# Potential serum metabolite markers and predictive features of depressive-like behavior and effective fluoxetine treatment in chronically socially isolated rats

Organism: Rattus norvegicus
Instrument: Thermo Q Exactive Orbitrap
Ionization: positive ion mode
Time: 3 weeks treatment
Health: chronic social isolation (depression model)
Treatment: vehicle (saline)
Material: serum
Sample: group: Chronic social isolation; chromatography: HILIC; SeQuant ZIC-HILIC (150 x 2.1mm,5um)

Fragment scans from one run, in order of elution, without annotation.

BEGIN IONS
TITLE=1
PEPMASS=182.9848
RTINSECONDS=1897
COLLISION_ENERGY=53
68.9247 100
74.1231 87
91.9500 87
118.7548 91
138.6581 98
END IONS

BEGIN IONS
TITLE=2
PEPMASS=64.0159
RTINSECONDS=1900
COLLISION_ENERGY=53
52.5857 100
53.6574 87
END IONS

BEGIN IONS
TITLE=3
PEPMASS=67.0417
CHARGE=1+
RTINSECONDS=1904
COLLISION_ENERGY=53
51.6027 100
59.6253 97
END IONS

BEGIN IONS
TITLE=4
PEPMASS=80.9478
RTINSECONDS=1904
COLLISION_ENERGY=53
53.9979 19
54.0343 100
END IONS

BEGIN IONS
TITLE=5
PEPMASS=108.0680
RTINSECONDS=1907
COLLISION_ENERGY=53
51.5271 99
66.7224 100
END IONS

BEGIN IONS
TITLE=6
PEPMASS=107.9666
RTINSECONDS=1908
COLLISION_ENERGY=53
87.9598 87
99.8537 100
105.0839 100
END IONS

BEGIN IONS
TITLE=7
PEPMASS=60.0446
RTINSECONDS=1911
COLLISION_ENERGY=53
59.4456 1
59.5859 2
60.0448 100
60.0812 32
END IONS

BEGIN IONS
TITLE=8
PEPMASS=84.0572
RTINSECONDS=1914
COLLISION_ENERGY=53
54.9113 35
56.0498 100
76.9646 33
END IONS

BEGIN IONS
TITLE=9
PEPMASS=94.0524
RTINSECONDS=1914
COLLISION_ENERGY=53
54.0344 100
55.4904 58
59.5299 67
62.1556 73
84.5769 64
END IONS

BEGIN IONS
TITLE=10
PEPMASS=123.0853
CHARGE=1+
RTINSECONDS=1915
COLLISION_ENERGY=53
52.9528 7
80.0497 15
95.0604 11
96.0447 8
96.0744 16
123.0859 100
END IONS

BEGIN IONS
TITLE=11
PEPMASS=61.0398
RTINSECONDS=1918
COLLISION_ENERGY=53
60.5559 2
61.0401 100
END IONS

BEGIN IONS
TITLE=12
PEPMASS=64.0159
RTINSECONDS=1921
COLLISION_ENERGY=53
61.3567 100
END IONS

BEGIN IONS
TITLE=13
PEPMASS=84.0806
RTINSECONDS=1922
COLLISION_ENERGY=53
56.0500 100
84.0810 34
END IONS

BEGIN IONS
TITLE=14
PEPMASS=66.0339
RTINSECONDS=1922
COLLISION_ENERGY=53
51.2381 10
66.0341 100
END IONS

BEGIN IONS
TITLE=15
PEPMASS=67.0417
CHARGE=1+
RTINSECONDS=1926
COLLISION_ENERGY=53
53.0850 100
END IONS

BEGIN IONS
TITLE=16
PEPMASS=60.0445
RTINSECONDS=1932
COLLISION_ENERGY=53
54.7137 1
60.0448 100
END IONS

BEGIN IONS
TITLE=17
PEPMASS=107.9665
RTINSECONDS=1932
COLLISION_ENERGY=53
67.3519 78
67.7902 82
68.9567 100
END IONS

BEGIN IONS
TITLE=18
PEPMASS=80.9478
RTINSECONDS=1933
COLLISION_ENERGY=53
53.9979 18
54.0343 100
59.6663 5
END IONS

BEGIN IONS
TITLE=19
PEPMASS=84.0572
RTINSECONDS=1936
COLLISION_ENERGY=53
53.0640 33
56.0500 100
58.9927 35
END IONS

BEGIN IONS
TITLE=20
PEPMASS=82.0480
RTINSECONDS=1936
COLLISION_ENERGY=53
79.5976 100
END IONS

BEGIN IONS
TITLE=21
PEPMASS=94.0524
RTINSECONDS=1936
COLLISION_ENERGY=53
54.0342 67
60.9649 51
81.8840 60
91.9487 100
END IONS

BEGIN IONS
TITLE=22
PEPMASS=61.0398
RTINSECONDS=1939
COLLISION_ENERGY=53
56.5393 1
57.3335 2
61.0401 100
END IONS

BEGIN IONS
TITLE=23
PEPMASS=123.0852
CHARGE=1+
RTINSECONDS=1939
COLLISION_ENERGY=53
80.0498 16
95.0681 10
96.0746 10
123.0859 100
END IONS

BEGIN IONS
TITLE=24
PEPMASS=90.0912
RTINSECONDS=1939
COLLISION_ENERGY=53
72.0811 100
90.0915 39
END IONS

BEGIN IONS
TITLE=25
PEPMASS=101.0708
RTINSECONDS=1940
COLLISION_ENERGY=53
58.0713 9
60.0448 100
96.9308 12
END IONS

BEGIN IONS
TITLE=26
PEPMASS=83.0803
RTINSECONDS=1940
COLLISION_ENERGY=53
54.8140 76
55.6635 80
63.5520 80
74.0970 100
END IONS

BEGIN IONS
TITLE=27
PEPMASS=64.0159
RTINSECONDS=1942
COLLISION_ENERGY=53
59.0796 100
END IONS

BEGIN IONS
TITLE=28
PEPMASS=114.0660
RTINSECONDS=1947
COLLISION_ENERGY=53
59.7801 45
60.4295 52
82.3279 52
114.0667 100
END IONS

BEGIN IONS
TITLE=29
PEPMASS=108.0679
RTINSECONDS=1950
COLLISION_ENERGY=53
69.9510 88
74.4592 80
87.8176 100
104.3854 84
END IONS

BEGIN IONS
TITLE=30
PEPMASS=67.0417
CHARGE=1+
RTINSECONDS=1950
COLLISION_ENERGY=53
56.1101 82
57.1926 100
57.6809 82
63.9242 91
END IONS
